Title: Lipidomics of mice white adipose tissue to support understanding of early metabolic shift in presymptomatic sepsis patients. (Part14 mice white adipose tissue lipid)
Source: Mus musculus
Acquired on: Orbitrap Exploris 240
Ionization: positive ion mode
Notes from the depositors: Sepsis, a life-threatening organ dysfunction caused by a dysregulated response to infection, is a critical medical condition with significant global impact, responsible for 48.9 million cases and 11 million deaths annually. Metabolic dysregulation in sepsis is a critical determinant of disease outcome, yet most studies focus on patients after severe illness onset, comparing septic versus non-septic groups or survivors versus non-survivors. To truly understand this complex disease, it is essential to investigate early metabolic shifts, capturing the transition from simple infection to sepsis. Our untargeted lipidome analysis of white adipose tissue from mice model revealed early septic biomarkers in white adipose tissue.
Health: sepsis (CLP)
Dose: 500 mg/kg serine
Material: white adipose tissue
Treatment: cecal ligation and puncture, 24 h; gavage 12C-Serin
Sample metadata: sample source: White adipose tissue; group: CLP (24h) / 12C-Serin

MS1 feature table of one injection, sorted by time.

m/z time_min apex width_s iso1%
746.605 11.30 6.1e5 21 46
800.617 11.39 6.8e5 18 -
1149.306 11.39 2.2e5 11 96
824.616 11.40 2.4e5 12 48
801.621 11.44 3.2e5 17 -
1224.324 11.44 2.3e5 13 -
818.194 11.50 3.3e5 10 80
862.251 11.51 1.0e6 9 74
856.150 11.52 4.3e5 11 -
857.148 11.52 4.1e5 11 54
712.289 11.53 2.0e6 10 68
817.193 11.53 3.9e5 11 -
855.150 11.55 4.8e5 11 -
596.526 11.60 4.3e5 11 45
601.480 11.61 2.2e5 10 52
1058.256 11.62 2.9e5 12 103
984.237 11.72 7.9e5 13 95
658.541 11.72 5.4e5 11 46
663.496 11.72 2.6e5 11 44
775.254 11.73 4.7e5 20 71
774.253 11.77 6.4e5 20 -
1100.266 11.82 6.2e5 18 96
660.556 11.84 5.7e5 11 47
1044.204 11.86 1.9e6 17 -
665.511 11.86 2.1e5 12 -
800.617 11.88 1.5e6 15 53
702.544 11.88 1.0e6 13 42
1049.204 11.88 2.9e5 17 42
1045.204 11.89 1.8e6 18 95
1072.235 11.90 4.6e5 15 90
1048.201 11.91 6.6e5 17 -
770.570 11.94 3.1e5 13 49
627.496 11.97 2.6e5 12 59
622.541 11.98 6.4e5 13 45
684.557 12.01 2.5e5 13 -
1135.255 12.03 2.9e5 12 88
1134.254 12.03 2.4e5 12 -
624.520 12.03 2.1e5 11 42
839.635 12.06 2.3e5 15 -
838.632 12.09 3.9e5 15 -
752.559 12.10 2.5e6 13 48
728.230 12.12 2.1e5 12 69
788.269 12.13 4.1e5 11 68
1040.298 12.21 5.7e5 12 87
785.653 12.21 3.8e5 14 45
1016.266 12.21 3.4e5 12 48
759.638 12.22 2.0e6 14 46
1012.268 12.22 1.3e6 11 89
1026.281 12.22 4.9e5 12 92
1005.167 12.22 4.6e5 11 97
778.577 12.22 2.8e5 14 50
1008.166 12.25 2.2e5 12 85
908.239 12.27 1.3e6 12 89
1074.233 12.31 3.3e5 12 60
1044.204 12.33 1.9e6 13 98
762.601 12.34 1.7e6 14 48
1100.266 12.34 7.7e5 13 110
742.264 12.34 2.9e5 11 61
1072.234 12.35 3.2e5 12 96
740.265 12.37 5.2e5 10 65
1135.254 12.38 6.1e5 13 -
611.221 12.38 2.1e5 13 -
1137.253 12.40 4.0e5 12 65
1164.284 12.41 2.2e5 10 67
1134.254 12.42 5.8e5 13 -
610.221 12.42 3.7e5 13 -
678.567 12.42 2.1e5 15 58
1136.253 12.43 6.1e5 12 -
671.465 12.43 2.1e5 11 45
1190.315 12.44 3.0e5 12 110
706.598 12.44 2.5e5 10 51
650.536 12.46 6.7e5 12 41
655.492 12.46 2.5e5 10 48
786.602 12.47 4.3e5 3 43
941.284 12.58 2.1e5 11 -
938.283 12.61 4.1e5 10 -
939.285 12.61 3.9e5 10 -
605.454 12.62 1.0e6 12 37
940.284 12.62 3.9e5 10 -
203.081 12.62 2.5e5 10 -
949.362 12.63 1.8e6 12 -
584.525 12.63 1.8e6 12 41
815.213 12.63 4.7e5 10 -
1010.326 12.63 2.5e5 11 86
776.232 12.63 2.5e5 75 -
350.892 12.63 2.4e5 29 -
589.480 12.64 1.8e6 12 40
668.263 12.64 1.3e6 10 60
549.487 12.64 3.8e5 11 35
934.341 12.65 7.5e5 11 -
728.559 12.65 5.3e5 12 -
1072.235 12.65 4.8e5 7 83
816.214 12.65 4.3e5 10 71
612.556 12.65 4.1e5 7 53
894.182 12.65 3.7e5 10 -
919.310 12.65 3.6e5 11 -
907.314 12.65 2.6e5 7 -
626.572 12.65 2.3e5 11 44
933.324 12.66 4.6e5 12 -
894.204 12.66 3.3e5 10 -
